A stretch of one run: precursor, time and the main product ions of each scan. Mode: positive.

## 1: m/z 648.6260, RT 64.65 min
632.6799 0.07
631.6318 1.00
613.6358 0.04
593.4936 0.03

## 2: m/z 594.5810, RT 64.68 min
576.6238 0.04
328.3053 0.35
323.3759 0.04
310.3390 1.00
295.3510 0.05
267.3202 0.05

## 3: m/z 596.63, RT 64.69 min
596.6320 1.00
578.6218 0.07
356.3875 0.25
328.3562 0.48
312.3166 0.06
311.3130 0.12
310.3095 0.06
300.3250 0.43
272.2939 0.22
97.1006 0.06

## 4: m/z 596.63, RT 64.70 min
596.6362 1.00
578.6566 0.05
356.3933 0.08
329.3402 0.04
328.3835 0.16
312.3280 0.07
311.3306 0.13
310.3510 0.07
300.3401 0.11
272.2803 0.05

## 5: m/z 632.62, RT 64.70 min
632.6257 0.07
614.6138 0.06
613.6083 0.08
283.2815 0.24
282.2784 0.23
266.2742 0.23
265.2709 1.00
264.2678 0.93
253.2714 0.12
252.2680 0.12

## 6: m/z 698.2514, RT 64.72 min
369.1201 0.13
299.0605 0.24
295.1017 0.32
281.0499 0.39
239.0939 0.26
225.0420 0.52
221.0834 1.00
207.0315 0.22
149.0442 0.40
147.0650 0.15

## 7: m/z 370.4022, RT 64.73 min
370.4024 1.00
352.3924 0.02
326.3772 0.02
300.3248 0.36
284.3303 0.03
283.3222 0.08
282.3144 0.49

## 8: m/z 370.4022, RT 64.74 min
300.3340 0.74
284.3474 0.04
283.3383 1.00

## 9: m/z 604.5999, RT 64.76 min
587.2413 0.03
586.6276 1.00
574.6429 0.15
340.4007 0.05
282.3072 0.07
264.3330 0.81

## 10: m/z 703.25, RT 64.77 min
297.0993 0.42
227.0383 0.44
225.0421 0.40
224.0812 0.38
223.0799 0.87
222.0836 0.58
221.0833 0.95
184.0728 1.00
151.0408 0.37
149.0441 0.56

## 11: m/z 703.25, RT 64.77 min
686.0323 1.00
684.7184 0.21
373.1330 0.12
372.1360 0.19
371.1428 0.20
298.0529 0.13
297.0661 0.20
296.0847 0.12
223.0886 0.20
221.0559 0.11

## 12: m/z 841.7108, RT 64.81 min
823.7789 0.35
781.6638 0.03
717.6104 0.06
656.6063 0.24
184.0132 1.00

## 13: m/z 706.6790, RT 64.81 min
706.6722 0.11
580.3594 0.11
579.3550 0.03
454.2205 0.09
453.2162 0.04
409.3303 0.04
327.0763 0.03
264.2654 0.03
184.0726 1.00

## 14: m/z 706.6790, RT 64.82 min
689.6473 0.64
688.7517 1.00
671.7329 0.19
648.6512 0.50
630.7070 0.28
601.5701 0.19
580.3939 0.74
579.4984 0.23
409.4417 0.12
184.0376 0.43

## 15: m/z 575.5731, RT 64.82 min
575.5765 1.00
155.1061 0.30
151.1476 0.51
137.1320 0.56
137.0957 0.31
123.1163 0.73
113.0591 0.65
109.1006 0.70
97.1005 0.28
95.0849 0.51

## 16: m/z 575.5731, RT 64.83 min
557.6398 1.00
449.4472 0.13
407.4512 0.16
393.4020 0.14
365.3346 0.16
351.3257 0.16
337.3023 0.15
323.3263 0.17
309.3072 0.15
281.2714 0.13

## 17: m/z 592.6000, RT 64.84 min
592.5974 1.00
574.5903 0.11
564.6052 0.66
295.2986 0.11
265.2513 0.10
123.1165 0.06
111.1164 0.03
109.1005 0.07
97.1007 0.06
95.0850 0.06

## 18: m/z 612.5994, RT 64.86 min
594.6689 0.09
366.3893 0.05
264.2704 1.00

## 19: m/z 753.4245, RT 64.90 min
736.5251 0.23
735.8911 0.14
734.6129 0.03
697.6256 0.21
380.4077 0.04
379.3959 1.00
361.4079 0.38
340.0068 0.22

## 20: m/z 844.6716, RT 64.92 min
826.8923 0.14
825.8923 0.04
785.4908 0.17
659.6643 1.00
184.0655 0.91

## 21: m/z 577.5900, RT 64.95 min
559.5803 0.45
310.3450 0.47
151.1473 0.38
149.1319 0.50
137.1319 0.46
123.1163 0.84
111.1162 0.49
109.1006 1.00
97.1004 0.50
95.0848 0.59

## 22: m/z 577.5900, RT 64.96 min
560.6018 0.03
559.6482 1.00
558.7477 0.12
541.5890 0.18
521.5496 0.07
520.6371 0.04
519.5731 0.04
493.5293 0.03
310.3646 0.06
137.1118 0.05

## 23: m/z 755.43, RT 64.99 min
738.3483 0.96
736.9513 0.12
381.4197 0.58
380.4470 0.43
379.2656 1.00
342.0579 0.14
341.2457 0.07
340.1171 0.13

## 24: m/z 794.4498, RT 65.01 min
776.7438 0.33
775.7753 0.31
738.7078 0.22
737.6124 0.26
653.5709 1.00
614.6884 0.29
495.4462 0.14
368.3250 0.22
264.2766 0.16
184.1270 0.27

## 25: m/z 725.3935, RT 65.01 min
669.4952 0.04
613.4355 1.00
557.3727 0.75
501.3105 0.23
403.2013 0.05
340.0033 0.03
109.1005 0.03
95.0849 0.03

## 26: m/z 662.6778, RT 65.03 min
645.6522 0.13
644.6849 1.00
630.6667 0.04
626.6669 0.05
607.4609 0.51
606.8396 0.08
604.6720 0.04
602.7360 0.05
551.3885 0.06
364.4392 0.05

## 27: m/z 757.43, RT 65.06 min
740.4359 0.75
739.7618 1.00
738.7598 0.26
697.7721 0.20
503.1950 0.26
429.2244 0.15
380.4448 0.62
379.1882 0.22
341.9867 0.17
280.9221 0.21

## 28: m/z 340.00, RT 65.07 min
340.0037 1.00
276.0418 0.76
230.0202 0.07
218.9843 0.09
196.9826 0.17
130.9910 0.88
121.0187 0.05
105.0237 0.06
104.0159 0.06
91.0080 0.06

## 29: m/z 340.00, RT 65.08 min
322.3905 0.10
276.0122 1.00
263.0159 0.17
247.2334 0.04
218.9664 0.15
196.9268 0.05
131.0816 0.06
123.9545 0.03
103.9886 0.16

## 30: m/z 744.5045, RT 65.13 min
727.5052 0.09
726.7834 1.00
725.8692 0.19
714.8086 0.07
712.8546 0.06
708.5790 0.12
686.8420 0.10
684.8254 0.12
603.6891 0.85
184.1326 0.12

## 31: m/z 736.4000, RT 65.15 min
511.4870 0.03
256.1595 0.04
255.1542 0.07
201.9017 0.03
197.1140 0.04
186.0773 0.12
185.0765 0.21
184.0727 1.00
124.9988 0.03

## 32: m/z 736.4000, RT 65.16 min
719.7155 0.40
718.7312 1.00
717.7772 0.64
701.5700 0.49
700.6113 0.14
551.6346 0.18
536.6139 0.13
255.2108 0.14
185.1099 0.13
184.0605 0.51

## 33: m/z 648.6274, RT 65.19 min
631.5931 0.07
630.6451 1.00
616.6628 0.04
612.6596 0.05
592.4191 0.04
300.2738 0.03

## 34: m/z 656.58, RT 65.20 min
638.6971 0.22
467.4285 0.16
439.4300 1.00
411.3883 0.14
264.3149 0.03
262.2887 0.07

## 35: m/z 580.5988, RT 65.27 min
563.5837 0.35
562.6564 0.13
545.5540 1.00
534.5975 0.05
527.5485 0.11
506.6048 0.03
313.3583 0.04
167.1355 0.05
123.1048 0.04

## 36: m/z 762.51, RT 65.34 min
745.6946 0.25
744.8236 0.45
743.8181 0.20
727.8063 0.18
702.7947 0.17
701.7898 0.17
577.5251 0.75
283.0500 0.11
281.0113 0.11
184.0614 1.00

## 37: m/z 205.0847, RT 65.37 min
205.0873 0.86
187.0351 0.53
156.0616 0.56
149.1310 0.65
135.1159 0.83
135.0801 1.00
121.1007 0.73

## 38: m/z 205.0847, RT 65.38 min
187.0567 0.09
163.9524 0.13
149.0884 1.00
135.0759 0.14
121.1450 0.05

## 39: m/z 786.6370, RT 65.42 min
474.3690 0.19
423.3816 0.08
395.3503 0.44
392.2910 0.07
376.3925 0.07
313.2726 1.00
294.3144 0.03
257.2468 0.05
184.0727 0.69
95.0849 0.04

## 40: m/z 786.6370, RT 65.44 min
768.7723 0.17
645.7008 0.04
475.0143 0.03
474.3891 1.00
395.3562 0.11
392.3188 0.33
364.2796 0.06
313.3213 0.11
184.0940 0.04

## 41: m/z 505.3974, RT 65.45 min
488.4662 0.11
487.5446 1.00
469.4989 0.08
403.4720 0.05
379.4597 0.06
306.3064 0.14
179.0890 0.06
137.1159 0.10
123.1095 0.16
109.0883 0.06

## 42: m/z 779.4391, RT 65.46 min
762.3210 1.00
760.7479 0.08
744.6685 0.06
636.3691 0.06
608.1568 0.06
594.2891 0.06
566.2681 0.05
405.4072 0.10
371.0325 0.07
339.9561 0.15

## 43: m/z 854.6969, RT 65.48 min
837.5673 0.03
836.8415 0.11
835.8876 0.03
795.9053 0.03
742.7054 0.08
741.7353 0.06
713.6585 0.48
669.6262 0.06
184.0316 1.00

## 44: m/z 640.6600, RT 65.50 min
622.6856 0.96
606.6962 0.09
454.5408 0.11
440.4516 1.00
410.4851 0.08
398.4415 0.08
394.4683 0.34
384.3984 0.46
368.4107 0.09
338.3853 0.19

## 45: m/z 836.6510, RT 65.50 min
474.3686 0.37
448.3529 0.13
391.3186 0.15
389.3036 0.61
376.3924 0.21
363.2880 0.92
271.2406 0.16
184.0726 1.00
121.1005 0.13
95.0848 0.12

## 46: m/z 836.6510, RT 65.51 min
818.7213 0.23
695.7001 0.07
651.5781 0.06
474.3702 1.00
448.3786 0.43
446.2915 0.06
389.2916 0.10
363.2808 0.14

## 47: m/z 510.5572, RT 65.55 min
493.6044 1.00
314.3541 0.43
296.3581 0.51
268.3383 0.17

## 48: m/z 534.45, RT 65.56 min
517.5789 0.21
516.5685 1.00
515.5590 0.15
506.6883 0.13
504.6062 0.10
476.5837 0.16
296.2241 0.17
284.3308 0.18
268.2313 0.11

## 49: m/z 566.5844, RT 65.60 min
548.5731 0.15
300.3251 0.09
296.3300 0.06
295.2989 0.03
282.3145 0.06
267.2672 1.00

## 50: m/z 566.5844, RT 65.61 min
549.5671 0.40
548.6119 0.66
547.8515 0.06
538.6124 0.05
531.5342 0.22
510.4155 0.08
300.3231 0.20
296.3119 0.07
282.2928 0.07
267.2677 1.00

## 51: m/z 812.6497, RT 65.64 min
794.7633 0.15
671.7174 0.07
500.4147 0.04
475.1570 0.04
474.4047 1.00
446.3595 0.06
418.3766 0.04
392.3653 0.04
390.3215 0.09
339.3067 0.12

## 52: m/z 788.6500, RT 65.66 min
647.6309 0.14
475.3723 0.04
397.3572 0.08
396.3540 0.12
395.3503 0.06
315.2788 0.09
314.2760 0.22
313.2727 0.17
185.0762 0.04
184.0727 1.00

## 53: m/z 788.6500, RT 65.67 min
770.7025 0.21
647.6505 1.00
603.5810 0.08
476.3812 0.28
475.4031 0.38
474.4188 0.20
394.3287 0.07
393.3185 0.15
392.3350 0.12
184.0862 0.15

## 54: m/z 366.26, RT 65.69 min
349.3418 0.48
348.3420 1.00
339.4027 0.17
323.4006 0.10
311.2801 0.31
310.3336 0.12
309.0844 0.15
307.2177 0.10
268.1367 0.11
251.2626 0.10

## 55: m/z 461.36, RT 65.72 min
443.4816 0.28
321.2103 0.29
307.1654 0.36
303.1262 0.73
289.0834 1.00
155.1103 0.56
148.9797 0.10
141.1723 0.78
85.0943 0.41
83.0996 0.09

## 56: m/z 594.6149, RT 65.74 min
594.6147 1.00
576.6056 0.68
340.3560 0.09
326.3407 0.08
312.3249 0.16
298.3091 0.11
295.2993 0.05
284.2937 0.13
270.2782 0.05
267.2675 0.05

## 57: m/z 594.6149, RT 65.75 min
577.6005 0.40
576.6959 1.00
559.6580 0.06
340.4063 0.08
326.3851 0.13
312.3528 0.11
298.3069 0.14
295.3012 0.04
284.3024 0.08
270.2953 0.06

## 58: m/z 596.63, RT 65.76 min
579.5983 0.33
578.6624 0.85
577.6932 0.48
562.6361 0.19
561.5886 0.13
560.6059 1.00
328.3699 0.07
299.3147 0.06
298.3194 0.07
296.3160 0.08

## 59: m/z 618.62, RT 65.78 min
282.2782 0.17
278.2468 0.05
268.2626 0.03
264.2675 1.00
252.2677 0.12
250.2522 0.22

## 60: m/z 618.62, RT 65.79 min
600.6872 1.00
599.8228 0.07
588.6510 0.15
354.4160 0.04
282.3161 0.06
264.3010 0.58
250.2763 0.12

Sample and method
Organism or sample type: Homo sapiens
Acquired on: LTQ Orbitrap Velos
Extract: MPLEx chloroform phase (lipids)
Time: 48 h
Method: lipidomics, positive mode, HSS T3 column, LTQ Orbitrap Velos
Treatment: mock infection
Material: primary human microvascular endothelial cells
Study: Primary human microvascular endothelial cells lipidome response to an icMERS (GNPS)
